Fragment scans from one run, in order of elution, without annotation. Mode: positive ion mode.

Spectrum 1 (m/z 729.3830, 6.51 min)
171.0966:5 237.0774:7 255.0957:18 273.1087:14 325.1290:17 348.8728:25 391.2206:7 409.2334:19
497.2842:100 498.2816:6 499.3239:8 531.2494:8 583.4816:8 616.6700:14 641.3307:8 643.5094:5
654.7108:6 729.3863:52

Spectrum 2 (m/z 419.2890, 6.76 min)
112.0596:11 114.0785:8 116.0621:6 118.0568:7 133.0959:6 142.0779:6 171.1215:6 177.1391:7
188.1211:6 210.1500:12 290.1582:7 293.1345:12 346.0157:12 348.1711:6 374.3034:6 375.1950:11
376.3410:6 419.2859:100

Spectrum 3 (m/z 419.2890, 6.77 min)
107.0965:8 116.0708:10 118.0669:9 146.0719:6 146.1125:6 177.0576:6 179.0956:10 222.0989:5
234.0657:8 235.0244:6 241.1096:6 291.7132:6 293.1467:15 298.8663:6 326.1844:7 341.2589:6
346.3412:5 419.2842:100

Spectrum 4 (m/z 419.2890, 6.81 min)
86.1018:5 95.0909:10 98.0682:5 111.0484:5 112.0529:7 122.0624:5 125.0704:6 127.0340:7
142.0594:17 160.9985:9 161.1218:6 189.1310:6 190.0669:5 209.8776:8 225.1701:7 293.1673:7
376.3279:15 419.2903:100

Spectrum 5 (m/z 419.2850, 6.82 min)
91.0635:7 92.0658:7 110.0368:7 111.0454:7 112.0511:6 127.0477:8 137.0776:15 142.0587:14
177.9046:7 199.0983:7 256.0222:16 293.1429:15 301.2065:6 324.2701:9 361.2710:7 398.2061:8
398.6907:9 419.2842:100

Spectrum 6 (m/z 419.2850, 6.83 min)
79.0547:7 91.0560:9 98.0365:10 109.1037:7 113.0626:9 132.0643:12 142.0682:8 156.0774:6
157.0678:7 184.9661:10 200.1111:10 253.1516:6 256.0894:20 294.1419:9 300.1541:8 318.8596:7
356.4124:8 419.2890:100

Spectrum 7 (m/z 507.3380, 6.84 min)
114.0956:1 120.0867:2 127.0373:3 139.0778:4 142.0666:8 155.0733:6 173.0822:2 185.0884:2
214.9819:2 259.1235:4 276.1400:2 381.1946:6 402.8286:2 407.2364:3 408.2046:2 421.2301:13
475.5539:2 507.3448:100

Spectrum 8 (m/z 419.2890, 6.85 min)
91.0572:14 105.0410:5 125.1014:5 127.0440:8 142.0672:10 143.0697:5 155.0739:9 182.1027:5
215.0734:5 292.1374:5 293.1511:9 296.8443:10 333.1768:6 334.1777:5 340.1239:7 375.2209:5
380.2183:7 419.2862:100

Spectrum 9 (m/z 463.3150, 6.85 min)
91.0569:7 107.0544:3 107.0871:4 129.0780:6 143.0912:13 149.1014:4 169.1016:4 186.0881:4
199.1016:18 209.1454:4 291.9356:5 330.8120:5 337.1657:5 347.8274:7 368.1473:5 378.2126:4
391.1952:5 463.3146:100

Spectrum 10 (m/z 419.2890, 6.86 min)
83.0131:6 83.0896:3 91.0588:14 92.0626:2 112.0542:5 155.0686:6 155.0866:6 156.0901:3
184.9521:6 185.9640:2 188.0797:3 235.0098:3 256.0296:3 293.1483:15 298.1852:2 333.1797:3
411.2561:4 419.2863:100

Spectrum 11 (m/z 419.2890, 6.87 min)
81.0783:2 91.0579:40 92.0685:2 95.0958:3 112.0626:2 116.0562:2 166.0782:3 170.1084:2
184.9541:6 186.9556:5 258.0431:2 276.1779:9 293.1430:9 333.1693:6 376.3323:3 381.0574:5
382.0549:3 419.2874:100

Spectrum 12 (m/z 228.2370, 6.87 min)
57.0756:5 69.0700:5 69.0765:5 71.0868:11 72.0460:16 84.0497:5 87.0711:8 95.0887:8
100.0776:8 101.9561:4 102.0924:21 109.1101:5 116.1109:44 129.8991:5 130.1254:4 145.9435:7
214.0797:5 228.2383:100

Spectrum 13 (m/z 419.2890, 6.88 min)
83.0128:2 91.0575:30 92.0578:2 110.0894:3 112.0544:10 142.0619:3 172.0711:2 223.0574:3
228.9862:2 231.0195:2 233.2673:2 269.2263:2 272.1729:2 277.1400:2 278.0094:2 293.1450:12
333.1719:10 419.2871:100

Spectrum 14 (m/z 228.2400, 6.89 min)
95.0894:3 95.1168:3 100.0834:3 102.0925:11 104.0639:6 116.1091:6 117.1080:8 120.0676:3
130.1275:19 133.0609:5 144.1423:3 186.1960:3 228.2383:100

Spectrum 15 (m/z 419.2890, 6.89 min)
83.0160:2 84.0206:2 91.0591:33 92.0612:4 105.0442:3 142.0625:2 148.0872:2 155.0756:4
171.0713:4 184.9583:9 186.9544:4 243.0474:4 256.0226:2 293.1490:6 333.1714:9 334.1812:4
349.1703:2 419.2865:100

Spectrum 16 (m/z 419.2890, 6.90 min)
91.0586:34 92.0599:2 109.1049:2 112.0520:4 116.0796:1 142.0644:8 155.0717:3 171.0678:4
181.1036:2 184.9566:5 193.0943:2 215.1149:1 293.1423:8 294.1470:2 333.1713:11 376.3139:2
389.2461:1 419.2878:100

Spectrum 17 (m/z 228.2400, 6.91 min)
100.9380:10 101.0093:5 114.0962:5 116.1008:11 116.1141:5 118.9699:4 119.0388:4 130.1217:4
130.1303:4 131.1290:5 135.9521:5 144.1387:15 146.0699:12 154.0756:6 161.0995:5 200.0667:5
204.0962:11 228.2402:100

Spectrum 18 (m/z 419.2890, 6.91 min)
91.0587:17 92.0601:2 98.0379:1 112.0505:3 131.1073:1 143.0663:1 155.0765:2 171.0643:3
181.1021:1 184.9561:4 186.9500:2 187.0814:2 256.0187:2 293.1485:1 333.1816:6 383.2899:1
411.1849:2 419.2892:100

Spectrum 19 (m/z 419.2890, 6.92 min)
83.0150:2 91.0584:21 112.0574:2 121.0183:1 127.0429:1 142.0665:3 155.0766:3 164.9359:1
171.0715:4 184.9569:1 192.0951:1 199.0793:2 199.0996:2 256.8498:1 293.1417:14 333.1701:4
334.1673:1 419.2890:100

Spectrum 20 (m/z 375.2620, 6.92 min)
91.0565:5 98.0344:5 102.0395:8 105.0367:5 106.0704:5 107.0550:7 111.0419:6 125.0025:7
148.0702:5 155.0201:5 159.0470:5 165.1349:5 185.1009:5 187.0240:5 252.1449:8 290.1596:7
321.1325:6 375.2605:100

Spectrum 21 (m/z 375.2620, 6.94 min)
84.0462:4 84.0725:4 93.0733:4 109.0339:3 121.0932:4 123.0759:5 127.0416:3 128.0744:3
149.0189:3 149.0267:8 206.8919:3 213.0832:6 249.1116:3 268.8852:4 282.2576:3 290.1542:6
319.1737:21 375.2601:100

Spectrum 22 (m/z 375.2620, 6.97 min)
98.0379:4 105.0100:2 105.0757:4 112.0467:2 119.0890:2 125.1141:2 133.0695:2 144.1006:3
146.0769:3 149.0237:4 234.8380:2 249.1186:10 258.8957:2 270.8661:3 272.8948:3 278.8990:3
289.1476:2 375.2617:100

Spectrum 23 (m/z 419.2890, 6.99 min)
95.0932:1 123.0990:1 127.0395:1 142.0621:2 145.0638:2 155.0769:2 171.0674:3 187.0806:2
211.9641:1 223.9711:3 225.1458:1 248.1712:1 264.1487:1 265.2110:1 293.1402:16 333.1805:2
376.3354:1 419.2883:100

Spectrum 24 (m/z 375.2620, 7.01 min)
83.0172:1 107.0874:2 112.0552:2 126.1023:1 143.0893:2 149.0265:1 154.0571:1 155.0716:2
159.0512:1 176.1132:1 185.1011:2 232.1180:1 248.1135:3 249.1151:10 250.1198:3 279.8633:1
368.0958:1 375.2609:100

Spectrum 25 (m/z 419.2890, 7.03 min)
88.0762:2 98.0377:4 110.0729:3 112.0519:20 127.0367:2 142.0618:3 142.0697:3 199.0971:6
227.0173:2 251.0625:2 266.0247:2 293.1430:7 296.1701:2 320.8698:4 333.1768:8 347.9348:2
363.2107:3 419.2886:100

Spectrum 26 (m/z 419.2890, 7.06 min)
72.0502:2 85.1034:4 97.0333:3 107.0512:2 112.0543:3 126.9528:12 146.0624:3 178.1672:2
181.1068:3 200.1312:2 211.1100:6 241.1337:3 258.1250:4 292.9907:3 334.1693:3 376.0256:5
377.2137:3 419.2891:100

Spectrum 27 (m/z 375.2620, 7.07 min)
83.0558:16 103.1020:7 112.0519:5 131.0892:11 143.0502:5 149.0224:7 156.9671:6 160.0596:5
181.0707:6 184.9761:7 215.1858:6 225.0296:6 242.9125:6 249.1172:13 252.8420:6 270.0716:12
290.1523:6 375.2614:100

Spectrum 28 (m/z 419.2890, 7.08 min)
83.0096:3 93.0592:3 95.0876:7 109.0433:3 119.0871:3 144.0568:4 144.0853:3 157.1167:3
161.1107:7 239.1534:3 291.0625:20 293.1412:7 345.2299:5 372.1709:4 375.3485:5 376.3322:3
391.1102:13 419.2868:100

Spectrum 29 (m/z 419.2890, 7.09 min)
83.0218:6 94.0792:7 131.0743:5 142.0726:7 156.0748:19 169.9549:10 175.1553:7 205.0393:6
221.0316:7 266.1905:6 271.9221:6 292.1441:6 294.1483:15 297.8696:5 374.3126:6 376.3304:8
384.1440:5 419.2846:100

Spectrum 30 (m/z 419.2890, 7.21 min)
93.0764:6 149.0370:7 157.1014:6 181.0739:6 185.1154:8 226.1162:15 261.9179:7 270.0927:8
314.8139:6 333.1860:7 374.3051:24 376.3382:5 390.3221:6 398.8314:5 411.1759:5 419.2836:100

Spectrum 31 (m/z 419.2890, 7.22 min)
87.1082:5 98.9852:5 143.0899:5 152.0576:9 158.1060:6 175.1518:5 216.0515:13 253.0647:21
278.0974:5 278.1335:6 293.1352:5 293.1494:14 328.1488:5 419.2874:100

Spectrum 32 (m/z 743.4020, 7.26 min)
125.0037:5 184.0748:6 207.0880:3 231.1446:4 269.0992:7 276.1976:4 325.1373:11 358.1360:8
409.2375:16 466.4656:4 480.2661:3 480.3102:4 497.2874:100 498.2910:13 535.4357:3 572.2595:5
582.3182:4 743.3944:96

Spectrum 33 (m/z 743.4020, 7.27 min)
182.1549:9 187.1553:5 269.1088:12 287.1226:10 325.1349:30 326.1378:6 479.2607:24 497.2812:86
497.3833:5 498.2932:23 499.2766:5 499.7969:8 501.3323:4 539.2351:6 574.7006:5 624.2778:5
648.3939:6 743.3976:100

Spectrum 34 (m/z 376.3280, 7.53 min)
83.0928:21 91.0576:23 139.9794:22 142.0889:22 184.0768:28 192.1048:21 234.8358:23 236.2269:100
277.2268:22 282.8662:26 304.1390:25 336.8638:30 338.8646:24 376.3328:44

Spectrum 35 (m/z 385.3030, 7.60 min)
81.0715:4 91.0477:3 102.0387:4 129.0775:3 133.1006:3 136.1250:3 148.1226:6 169.1067:3
174.0731:5 184.0881:4 206.1074:3 229.8789:4 270.8524:3 287.8417:4 289.9008:4 352.2443:3
368.3999:3 385.2999:100

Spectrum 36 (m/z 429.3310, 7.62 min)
120.9812:4 123.1218:8 174.1035:4 205.1075:5 218.0705:4 228.1050:6 293.1548:4 293.2122:4
310.3101:4 325.3249:4 330.8333:4 331.8185:12 344.9071:11 347.8298:4 349.8136:5 369.7586:4
389.0557:6 429.3325:100

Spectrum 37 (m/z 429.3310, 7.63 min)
77.0483:5 81.0736:8 93.0758:5 109.1085:4 120.9788:5 121.0634:6 133.0826:5 138.0210:5
138.9978:5 170.1109:6 239.1871:5 240.1834:6 259.1170:7 261.9132:5 275.1406:13 310.3380:6
327.9800:10 429.3304:100

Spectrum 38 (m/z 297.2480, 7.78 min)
71.0876:6 72.0944:11 79.0566:7 88.0421:29 100.1139:6 116.0335:9 117.0675:8 123.1179:17
129.0900:7 135.0921:6 145.1121:9 147.1254:5 156.9582:14 166.0721:6 180.1034:15 225.1220:7
256.2346:100 257.2447:6

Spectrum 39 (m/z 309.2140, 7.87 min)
95.0940:3 97.1132:4 98.1028:5 117.0765:5 124.0826:3 165.1647:5 180.1568:3 183.1130:3
192.8750:5 209.8807:100 210.8838:22 211.8760:9 213.1627:4 227.8870:29 227.9080:3 228.8986:7
229.8911:7 250.9096:5

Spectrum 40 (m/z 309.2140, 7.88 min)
95.0549:20 98.0624:9 108.0872:6 134.0369:8 145.1333:7 158.1600:7 209.8658:29 209.8816:100
210.8851:32 211.8810:13 221.1195:7 227.8921:83 228.8920:32 245.9060:20 250.9093:6 250.9746:7
260.1186:7 268.9097:7

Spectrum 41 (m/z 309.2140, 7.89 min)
120.9669:4 131.0901:4 139.0476:3 182.0048:3 184.1230:3 192.8770:7 192.9859:3 207.8811:3
209.8819:100 210.8854:24 211.8789:14 227.8925:38 245.9047:17 250.9026:3 251.9931:6 265.9018:7
268.9234:9 275.0623:3

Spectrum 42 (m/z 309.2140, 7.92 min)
85.1036:3 108.0964:3 157.1118:3 174.1000:3 209.8808:100 210.0948:3 210.8737:9 210.8878:17
210.9144:3 211.8658:9 211.8888:3 227.8931:41 228.2346:3 229.9043:6 230.1458:3 245.9064:9
250.9063:5 286.9151:4

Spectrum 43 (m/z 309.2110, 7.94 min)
81.0785:3 111.1210:4 127.0553:3 132.9073:3 184.9940:3 209.8824:100 210.8745:7 210.8857:8
210.8966:3 211.8878:3 212.8754:3 217.0460:4 218.9265:4 227.8913:39 227.9093:11 229.8993:5
250.9083:3 253.0434:3

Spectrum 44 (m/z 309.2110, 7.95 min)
78.0453:3 78.9872:3 111.0358:15 118.0757:3 145.0900:5 192.8780:7 200.9277:3 207.8779:5
209.8800:100 210.8806:15 210.9127:4 211.8828:7 227.8880:45 227.9162:3 233.8940:3 246.9028:4
250.8978:6 268.9243:3

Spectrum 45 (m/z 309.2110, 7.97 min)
122.0453:2 147.0780:3 156.9646:3 192.8743:3 208.8657:3 208.8838:2 209.8795:100 210.8840:25
211.8797:8 212.8742:4 227.8900:22 228.8974:2 245.9039:4 246.8987:2 250.9068:2 250.9196:2
270.9294:2

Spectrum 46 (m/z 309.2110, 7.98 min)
106.0753:7 118.0717:7 121.0719:6 132.9135:12 133.0963:6 135.1264:7 148.1152:6 198.0808:7
209.8794:100 210.8775:37 211.8740:9 227.8927:66 228.8761:5 228.8920:8 229.9792:4 250.9080:6
282.2789:5 291.2518:5

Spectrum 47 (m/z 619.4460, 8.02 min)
129.1060:1 169.1079:1 176.0229:1 238.2280:1 239.1693:1 255.2513:1 264.1648:1 300.0642:1
308.2980:1 342.2555:2 437.2443:3 451.2392:1 467.1738:1 539.5303:1 546.5621:1 559.4569:1
574.4271:1 619.4528:100

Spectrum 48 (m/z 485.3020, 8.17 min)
91.0582:56 104.0678:6 105.0739:12 133.1063:100 134.1094:7 147.0865:4 149.1019:3

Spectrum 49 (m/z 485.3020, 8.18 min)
91.0583:55 92.0610:3 104.0663:5 105.0747:12 133.1061:100 134.1094:7 147.0858:4 149.1029:4

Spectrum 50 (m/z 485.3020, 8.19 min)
91.0582:59 92.0642:3 104.0679:4 105.0744:12 133.1059:100 134.1097:9 147.0857:4 149.1038:4

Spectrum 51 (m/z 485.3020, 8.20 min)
81.0708:3 91.0577:61 92.0615:3 103.0580:2 104.0670:5 105.0740:14 106.0752:3 133.1057:100
134.1094:12 147.0846:3 149.1040:5

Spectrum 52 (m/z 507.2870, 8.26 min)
105.0707:7 119.0838:2 126.9929:2 153.0565:2 181.1065:3 182.0393:7 201.1388:2 216.0880:3
218.1692:3 222.0887:2 241.9635:2 256.1496:2 273.1228:2 315.1879:2 401.1585:3 411.8413:3
497.5301:10 507.2858:100

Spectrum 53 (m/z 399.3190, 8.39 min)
52.9833:4 67.0564:6 79.0620:7 88.0815:11 96.0966:5 123.1255:4 129.0681:5 131.0403:6
152.0738:4 156.0873:5 157.1039:5 175.0049:7 214.9377:4 216.9305:4 217.1102:4 255.2606:4
278.8860:5 399.3163:100

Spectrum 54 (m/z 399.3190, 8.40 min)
93.0708:7 93.0775:5 129.1059:9 149.0260:4 150.0277:6 167.0765:5 179.1474:6 184.0821:5
208.1760:4 212.1369:7 241.9405:6 258.9597:5 285.2904:12 316.8478:6 328.2314:5 354.1858:5
362.2423:5 399.3230:100

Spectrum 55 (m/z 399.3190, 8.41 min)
93.0741:5 103.0640:3 127.0428:5 157.1099:4 174.8508:4 217.1235:4 241.1028:13 246.9840:4
256.1002:5 283.9270:4 296.1443:3 300.1481:6 355.8943:4 399.3166:100

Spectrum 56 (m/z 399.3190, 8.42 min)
81.0720:8 97.1029:4 138.8512:6 142.1595:3 142.9447:4 146.0684:3 148.0773:4 149.1417:3
158.0996:4 163.0885:4 186.0874:7 189.0457:3 217.1178:7 285.1851:6 296.9377:3 323.1645:19
399.3175:100

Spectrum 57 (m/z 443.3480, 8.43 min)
91.0631:4 105.0747:7 117.0782:3 129.0733:4 131.0946:5 135.1187:4 142.0852:3 143.0928:3
145.1059:15 157.0991:4 161.1346:4 183.1245:3 195.1440:3 206.1149:3 228.8007:3 233.1355:4
281.2330:6 443.3439:100

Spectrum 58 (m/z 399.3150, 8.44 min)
63.0138:3 82.0756:9 83.0920:4 94.0695:3 109.0676:4 143.0971:5 163.1497:4 168.0546:5
181.0199:4 212.9480:7 217.1142:4 245.1364:3 264.9974:4 331.2996:5 358.3427:4 359.2360:4
393.8330:5 399.3207:100

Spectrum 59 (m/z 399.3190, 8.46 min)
90.0923:2 95.0873:3 97.1035:3 107.0934:7 115.0947:3 116.0549:3 183.0700:3 190.1609:3
197.9375:4 198.1376:3 213.0808:5 228.2711:3 275.1651:3 296.3250:4 319.1319:3 373.1039:3
384.7181:14 399.3180:100

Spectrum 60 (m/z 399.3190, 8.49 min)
81.0772:3 118.0690:3 123.1193:13 125.0107:3 157.1061:5 169.1049:3 201.1664:3 217.1109:9
229.1237:3 255.1257:3 255.1535:3 283.2764:3 301.1995:4 324.2158:3 329.0825:3 399.3211:100

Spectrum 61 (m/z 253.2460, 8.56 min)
79.0520:4 81.0760:5 91.0531:6 96.0492:4 98.0649:100 99.0642:4 100.0692:3 101.0838:4
106.0820:4 120.0539:5 131.0663:8 138.9566:4 154.1290:3 182.1832:15 200.9189:13 210.2232:4
218.9353:4

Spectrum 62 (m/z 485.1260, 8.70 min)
102.0579:5 130.9657:4 132.0563:18 133.1007:5 162.0808:5 203.1651:5 206.9728:9 219.1904:34
220.1854:4 223.1229:5 227.0931:4 227.9677:19 245.1152:5 247.1391:4 284.2668:6 320.0303:8
467.3347:5 485.1260:100

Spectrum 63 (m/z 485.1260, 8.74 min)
81.0751:8 82.0832:6 106.0855:6 130.1702:6 133.1062:5 136.0672:5 148.9860:5 214.1804:6
215.1387:5 253.1062:5 299.2666:8 324.2034:6 337.2260:5 347.1420:12 365.2792:11 416.8470:9
467.3190:6 485.1323:100

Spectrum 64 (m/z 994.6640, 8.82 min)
86.1017:47 199.1875:41 201.1291:28 227.1844:71 245.1920:27 310.2063:61 311.2084:16 328.2128:100
342.2140:36 395.2799:44 414.2748:17 423.2934:33 441.2968:96 442.3058:16 473.3166:16 508.3666:16
554.3799:40 685.4625:30

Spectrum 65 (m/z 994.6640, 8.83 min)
86.1030:43 199.1873:49 200.1735:21 201.1300:21 227.1876:40 229.1249:27 231.1628:24 292.1964:19
310.2117:63 311.2056:21 328.1900:27 328.2185:37 342.2126:58 396.2742:18 423.2976:20 441.2926:100
554.3890:28 967.6656:17

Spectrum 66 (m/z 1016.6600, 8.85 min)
332.1821:1 365.2570:2 391.2862:2 481.2751:4 549.3592:2 594.3671:5 630.4459:1 700.4788:4
701.4843:2 707.4543:10 758.3278:4 772.4590:6 773.4575:4 790.4785:2 903.5646:6 904.5897:3
944.6566:2 1016.6517:100

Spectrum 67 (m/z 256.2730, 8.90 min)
69.0763:6 70.0805:6 71.0503:9 74.0632:31 82.0715:7 83.0531:6 83.0919:18 85.1073:10
86.0634:16 88.0790:100 89.0850:4 93.0743:11 95.0848:11 102.0963:59 116.1116:33 142.1375:6
144.1471:5 225.0905:4

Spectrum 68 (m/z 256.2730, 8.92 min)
71.0522:13 72.0842:6 74.0650:16 79.0550:6 81.0741:5 83.0901:6 85.1056:4 88.0804:100
95.0897:9 102.0952:67 109.1046:6 116.1125:27 140.0555:4 142.1676:7 144.1422:5 172.1706:5
212.2541:5 256.2699:59

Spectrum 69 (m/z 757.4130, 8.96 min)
86.1002:5 127.0413:6 167.0324:5 167.0753:26 184.0829:24 255.0927:24 273.1048:10 325.1374:4
325.3931:11 399.1588:4 437.2585:34 438.2703:8 524.2866:4 525.3173:100 526.3154:17 557.2316:8
669.3767:6 757.4155:61

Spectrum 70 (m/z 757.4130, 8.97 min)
86.0982:6 97.0336:8 139.0815:8 184.0791:17 255.0919:19 294.2380:5 307.0888:5 326.1451:5
390.2460:5 418.3086:8 437.2625:31 438.2624:10 525.3083:47 526.3069:30 557.2260:6 669.3533:6
669.3845:7 757.4152:100

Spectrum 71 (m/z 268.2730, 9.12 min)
86.1012:81 86.8973:4 88.1091:3 91.0543:3 93.0734:7 112.0862:4 121.0360:3 131.0904:3
139.9525:4 140.1158:3 141.9780:3 156.1493:16 170.1602:7 171.1660:3 197.1318:3 204.1695:3
226.0773:3 268.2703:100

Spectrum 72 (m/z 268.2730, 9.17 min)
69.0732:3 84.0860:5 86.1010:93 87.1064:3 112.0784:2 140.1108:4 142.1269:7 156.1445:5
268.2728:100

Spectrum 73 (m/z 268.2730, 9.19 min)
69.0746:5 84.0878:2 86.1003:83 87.1051:4 95.0872:3 129.0816:2 140.1115:2 142.1343:2
268.2711:100

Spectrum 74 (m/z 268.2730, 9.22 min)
69.0730:6 81.0767:5 82.0699:2 84.0839:10 86.1015:94 96.0881:2 101.1141:5 112.0792:2
122.0784:3 140.1147:3 149.0936:2 152.1525:4 155.1343:3 156.1471:10 236.1340:4 268.2721:100
